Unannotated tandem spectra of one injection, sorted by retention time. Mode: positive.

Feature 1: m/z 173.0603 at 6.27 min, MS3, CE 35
60.5640 428
148.1709 999

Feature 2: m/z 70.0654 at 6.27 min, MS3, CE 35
59.0000 61
70.0654 999

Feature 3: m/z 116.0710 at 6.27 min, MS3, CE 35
54.9965 855
59.0965 779
59.7118 999
59.9038 800
60.2491 861
88.1282 790
89.8837 827
93.3568 816
99.7034 816
100.3393 838
101.9695 929
105.7662 819
110.8715 837
113.3518 928

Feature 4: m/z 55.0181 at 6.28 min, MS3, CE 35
50.3077 999
51.9968 939
55.0185 958

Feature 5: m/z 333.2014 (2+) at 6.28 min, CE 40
57.0337 170
59.0494 41
73.0287 89
87.0443 120
89.0599 999
90.0634 22
99.0440 37
101.0599 123
133.0861 296
145.0860 88
177.1119 31

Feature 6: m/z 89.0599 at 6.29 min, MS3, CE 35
54.9451 985
61.2758 922
63.7225 801
64.8559 746
70.3540 853
73.4460 871
73.8226 880
83.4342 819
83.7375 999
86.8865 743
87.2420 757

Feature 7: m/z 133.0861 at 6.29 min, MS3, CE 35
78.0147 974
120.5909 999
120.6102 945
120.9684 991
121.2954 935

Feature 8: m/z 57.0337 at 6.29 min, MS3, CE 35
50.4494 841
52.5436 999
54.8130 791

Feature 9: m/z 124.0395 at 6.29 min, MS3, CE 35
68.0581 44
78.0339 225
80.0497 456
96.0443 115
124.0393 999

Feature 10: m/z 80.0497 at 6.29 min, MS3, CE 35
53.0390 159
57.3295 20
80.0497 999

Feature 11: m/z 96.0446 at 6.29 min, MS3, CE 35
56.6945 47
68.0498 126
78.0341 197
96.0445 999

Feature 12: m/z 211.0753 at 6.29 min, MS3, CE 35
148.1780 556
178.2778 999
211.0742 381

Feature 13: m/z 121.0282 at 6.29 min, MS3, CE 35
57.2194 999
97.4532 911

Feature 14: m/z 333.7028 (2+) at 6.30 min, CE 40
57.0337 163
59.0495 42
73.0287 98
87.0443 132
89.0599 999
90.0634 66
99.0444 39
101.0599 104
133.0860 275
134.0896 25
145.0856 68
178.2736 61

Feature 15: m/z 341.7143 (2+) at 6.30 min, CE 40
57.0337 117
59.0494 35
73.0287 75
83.0492 20
84.0810 21
87.0443 122
89.0599 999
90.0632 25
99.0442 31
101.0599 125
133.0860 327
145.0860 92
177.1120 34

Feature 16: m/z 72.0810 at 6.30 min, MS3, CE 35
53.6893 49
55.0546 199
56.0498 156
56.6160 45
57.0576 215
70.0655 177
72.0810 999

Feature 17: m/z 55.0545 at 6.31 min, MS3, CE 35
50.6961 929
51.7552 871
52.7041 922
52.7235 762
53.1823 999

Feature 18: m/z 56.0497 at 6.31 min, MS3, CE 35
54.2417 416
56.0498 999

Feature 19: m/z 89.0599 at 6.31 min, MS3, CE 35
58.1701 747
86.0594 999

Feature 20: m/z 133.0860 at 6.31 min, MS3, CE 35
59.8885 916
107.5523 999

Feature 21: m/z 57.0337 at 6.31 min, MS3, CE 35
52.6586 999

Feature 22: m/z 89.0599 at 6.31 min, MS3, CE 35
56.3367 999
63.0377 856
65.6884 939
70.8311 860
73.9868 859
77.9112 939
78.5328 788
85.2225 823
85.5595 789

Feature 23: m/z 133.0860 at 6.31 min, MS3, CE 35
65.7848 999
75.6333 872

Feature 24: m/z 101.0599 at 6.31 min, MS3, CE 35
56.3748 999
63.2943 872

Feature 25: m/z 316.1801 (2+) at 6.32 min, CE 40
55.0545 75
59.0495 52
69.0337 710
73.0287 190
81.0338 47
83.0494 266
87.0443 609
89.0599 999
99.0443 346
111.0443 172
125.0600 47
133.0861 220
155.0706 57
178.2792 48

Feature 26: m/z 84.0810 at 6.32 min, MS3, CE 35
55.0544 55
56.0496 370
82.0652 76
84.0809 999

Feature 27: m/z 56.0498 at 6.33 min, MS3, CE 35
55.6708 999

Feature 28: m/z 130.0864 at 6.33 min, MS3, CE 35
54.8617 999

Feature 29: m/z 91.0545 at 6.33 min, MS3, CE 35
55.7487 43
65.0388 557
87.4953 51
91.0544 999

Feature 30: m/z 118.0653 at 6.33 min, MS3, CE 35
90.0470 87
91.0544 577
118.0653 999

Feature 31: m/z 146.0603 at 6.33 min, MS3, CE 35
57.9637 585
72.7376 612
77.5679 546
146.0600 999

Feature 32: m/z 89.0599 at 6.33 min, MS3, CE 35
58.1574 735
58.3965 682
62.1591 794
63.3443 717
70.4951 863
73.0022 999
73.9784 799
75.6646 706
78.4950 905
78.6914 714
82.5840 689
85.1824 691
85.8356 699
86.3690 712

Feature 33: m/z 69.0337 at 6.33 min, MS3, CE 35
52.5550 617
53.9472 538
54.8645 465
56.1371 478
56.1995 530
56.9629 519
57.8730 421
57.9441 433
61.5599 485
62.6144 521
64.8980 612
66.7505 546
67.2151 449
69.0337 999

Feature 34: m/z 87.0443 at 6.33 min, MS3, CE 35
53.0673 757
53.4391 793
54.1088 999
60.5213 633
62.5038 601
64.5027 690
65.4186 696
67.5144 668
75.1841 745
80.2449 617
81.3821 745
82.2676 668
84.2933 768
85.2191 627

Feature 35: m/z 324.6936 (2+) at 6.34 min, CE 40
55.0545 844
69.0338 535
73.0288 146
83.0494 190
83.0859 485
87.0443 473
89.0599 999
99.0443 345
111.0443 194
126.0916 791
133.0859 262
136.0758 246
178.2713 144
178.2909 115

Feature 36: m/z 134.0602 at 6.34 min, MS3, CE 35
53.3061 70
62.8417 67
79.0545 150
83.0128 81
90.5609 79
105.0339 156
106.0651 446
116.0499 124
134.0600 999

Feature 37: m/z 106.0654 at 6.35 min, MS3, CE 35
77.0387 594
79.0545 532
95.0489 199
102.8191 69
106.0653 999

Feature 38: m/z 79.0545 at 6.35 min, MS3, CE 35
51.0234 236
59.8005 70
60.6692 59
69.6948 68
77.0388 999
79.0547 430

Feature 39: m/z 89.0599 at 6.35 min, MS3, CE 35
77.3281 946
81.4028 999

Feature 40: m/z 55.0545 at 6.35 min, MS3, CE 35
50.0256 942
50.3883 999
50.7830 759
51.8636 955

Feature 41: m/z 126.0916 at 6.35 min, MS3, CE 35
55.0544 999
55.1142 75
88.2920 102
116.2291 88

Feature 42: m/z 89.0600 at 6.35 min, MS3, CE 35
64.0263 992
69.0583 939
70.0998 777
71.8849 880
72.1042 835
76.7395 892
77.2009 730
79.3854 800
83.0279 965
83.2373 940
84.5504 821
87.4738 999

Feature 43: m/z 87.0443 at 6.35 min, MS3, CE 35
60.0958 452
68.9102 421
84.5066 540
87.0444 999

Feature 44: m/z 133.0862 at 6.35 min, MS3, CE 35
89.0603 999
105.1717 452

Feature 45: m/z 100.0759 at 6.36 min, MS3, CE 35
55.0544 77
56.0496 490
71.2193 54
100.0756 999

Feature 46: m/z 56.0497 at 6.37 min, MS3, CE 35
50.1469 238
50.5731 222
50.5829 221
51.0646 193
52.2926 265
52.3267 262
53.9378 238
56.0499 999

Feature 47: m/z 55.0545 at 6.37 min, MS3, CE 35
51.8327 962
52.4770 835
53.4790 999
53.4844 998

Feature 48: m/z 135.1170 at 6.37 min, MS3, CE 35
55.0545 494
79.0547 539
91.0548 999
103.3641 477
105.1295 482
107.0861 633

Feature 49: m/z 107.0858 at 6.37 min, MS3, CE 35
65.0387 260
76.1428 107
91.0543 999
105.0700 207
107.0848 150

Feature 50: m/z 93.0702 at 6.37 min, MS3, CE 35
50.2999 269
62.8985 232
77.0386 999
77.0480 253
91.0549 607

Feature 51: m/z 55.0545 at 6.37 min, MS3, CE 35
50.3645 871
52.9783 999

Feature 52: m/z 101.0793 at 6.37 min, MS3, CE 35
50.7626 999
52.5773 835
53.1075 845
55.0811 915
57.7465 853
58.3407 881
58.7653 841
63.0233 932
63.7916 818
67.4760 819
67.6805 878
71.6605 821
79.5694 892
93.3057 932

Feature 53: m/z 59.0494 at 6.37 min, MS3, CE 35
53.2068 823
55.5021 937
55.8231 855
56.2010 730
56.3464 759
56.7528 999
56.9813 832

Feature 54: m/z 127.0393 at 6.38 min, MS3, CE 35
53.0391 117
109.0291 85
127.0390 999

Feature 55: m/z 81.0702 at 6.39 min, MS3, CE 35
53.0389 999
61.0987 253
69.6371 234
72.4868 292
79.0548 780
81.0700 593

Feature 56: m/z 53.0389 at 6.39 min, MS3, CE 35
51.0232 999

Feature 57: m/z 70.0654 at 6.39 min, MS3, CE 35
50.4131 54
53.3656 50
57.1815 50
63.1486 45
63.6649 52
64.9973 51
65.5239 49
67.3287 65
67.9041 51
70.0652 999

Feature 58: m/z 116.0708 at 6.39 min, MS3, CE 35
50.9563 736
55.1710 811
55.8728 784
56.8956 786
74.3597 846
79.9308 775
86.5299 768
87.9800 767
92.0563 999
95.3201 823
98.5689 758
104.6024 730
108.6179 776
112.1177 966

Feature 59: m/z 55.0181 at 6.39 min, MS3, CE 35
51.0417 845
51.5503 999

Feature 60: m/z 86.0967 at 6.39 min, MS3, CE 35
51.2807 795
56.5813 999
56.6380 858
58.6446 814
61.6311 787
66.5480 831
67.4855 922
69.3105 943
71.1848 836
74.3606 835
75.4872 808
79.3905 860
81.4082 860
83.5983 877

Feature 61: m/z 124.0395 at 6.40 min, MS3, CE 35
78.0337 220
80.0496 374
86.6104 39
96.0446 115
117.8590 41
124.0394 999

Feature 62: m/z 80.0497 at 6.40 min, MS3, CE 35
53.0388 169
80.0496 999

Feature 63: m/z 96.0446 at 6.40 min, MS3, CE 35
54.9685 35
56.6355 42
68.0498 105
69.5582 39
78.0343 198
96.0446 999

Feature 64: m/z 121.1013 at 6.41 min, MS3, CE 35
57.8420 535
60.5956 524
65.9336 523
93.0700 999
105.0699 655

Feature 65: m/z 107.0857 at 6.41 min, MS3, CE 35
64.9063 218
79.0545 220
91.0547 999

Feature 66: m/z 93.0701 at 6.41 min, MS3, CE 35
58.1739 199
77.0390 999
91.0547 296

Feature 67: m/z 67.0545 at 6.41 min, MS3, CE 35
53.0158 502
53.5146 542
53.5849 571
54.5621 527
56.6882 499
57.3652 539
57.7690 475
60.7159 499
62.9425 454
63.5858 539
63.6813 468
63.8504 498
67.0549 999

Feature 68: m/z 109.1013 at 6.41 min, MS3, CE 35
52.5752 848
55.4453 808
57.5199 844
60.7876 897
61.5487 911
62.6027 977
65.1017 991
65.3887 816
75.7937 999
88.0732 959
88.6055 823
92.3992 812
100.8306 972
102.3834 883

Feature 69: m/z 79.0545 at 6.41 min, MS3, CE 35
77.0389 999
79.0547 347

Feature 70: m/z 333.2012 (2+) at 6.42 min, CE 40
57.0337 114
59.0495 65
66.8205 58
69.0338 100
73.0288 146
84.0810 62
87.0442 224
89.0599 999
99.0442 91
101.0599 103
133.0863 259
145.0861 60
178.2805 117
202.0783 83

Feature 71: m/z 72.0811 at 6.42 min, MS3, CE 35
55.0546 154
56.0497 124
57.0578 185
70.0651 215
72.0809 999

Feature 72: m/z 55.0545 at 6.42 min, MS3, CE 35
51.6746 894
51.8627 920
53.4869 999

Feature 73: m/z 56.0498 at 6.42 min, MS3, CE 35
54.5096 484
56.0497 999

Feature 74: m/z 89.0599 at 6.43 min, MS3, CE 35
59.8697 819
60.6298 813
86.6939 999

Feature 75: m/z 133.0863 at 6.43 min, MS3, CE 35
62.1987 999
76.4021 906

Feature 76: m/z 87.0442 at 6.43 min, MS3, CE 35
50.8879 999

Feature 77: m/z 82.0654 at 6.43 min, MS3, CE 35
55.0543 999
58.7920 652
59.0770 557
82.0651 589

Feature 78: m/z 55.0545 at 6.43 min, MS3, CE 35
52.4621 999

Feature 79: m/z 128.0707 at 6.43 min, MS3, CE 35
81.6618 999
92.1124 936
93.3036 930

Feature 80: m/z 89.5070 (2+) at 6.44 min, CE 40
55.9348 195
72.0448 100
72.0810 72
72.9375 999
77.9990 134
87.0045 240
95.8458 42
99.9483 150
108.9356 36
113.9639 914
131.9746 50
148.7875 37
159.9881 41
178.2769 63

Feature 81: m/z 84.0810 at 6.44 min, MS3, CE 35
55.0546 50
56.0498 413
66.6811 22
67.0547 30
69.0580 23
82.0658 83
84.0810 999

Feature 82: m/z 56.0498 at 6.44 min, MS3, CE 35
51.4944 999

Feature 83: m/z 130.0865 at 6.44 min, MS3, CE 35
54.8830 999

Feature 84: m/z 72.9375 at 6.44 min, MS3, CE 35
55.9350 612
60.0214 244
72.9373 999

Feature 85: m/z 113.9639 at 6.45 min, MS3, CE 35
51.5141 117
56.6791 119
58.5013 152
63.5302 143
63.8956 121
66.5609 125
72.9372 999
76.7285 123
84.2156 114
85.0367 131
90.0746 120
94.7654 119
94.7817 133
99.3603 120

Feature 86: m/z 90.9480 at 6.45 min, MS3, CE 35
64.6466 395
65.0032 373
72.0066 401
72.9372 999
77.8976 615

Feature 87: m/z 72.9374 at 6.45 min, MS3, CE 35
55.9349 394
66.4139 297
72.9377 999

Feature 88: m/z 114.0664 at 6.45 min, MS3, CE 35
51.9055 927
88.8408 999

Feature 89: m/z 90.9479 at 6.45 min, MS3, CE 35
68.6111 917
72.9372 999
84.5090 976

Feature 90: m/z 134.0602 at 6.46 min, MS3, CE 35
79.0542 215
91.3523 98
105.0339 210
106.0654 665
116.0498 181
123.9001 109
134.0602 999

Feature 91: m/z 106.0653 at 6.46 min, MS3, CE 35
54.9746 74
60.0472 71
74.3120 62
77.0387 587
78.6367 73
79.0544 525
90.8611 71
95.0499 104
106.0649 999

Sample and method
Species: Homo sapiens
Acquired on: Thermo Fusion Tribrid Orbitrap
Sample: extract: 80% methanol with 0.1% formic acid; material: feces; chromatography: Reversed phase; BEH C18 column (2.1 × 100 mm, 1.7 µm particle size; ); treatment: defined diet
Data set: Global profiling for human feces
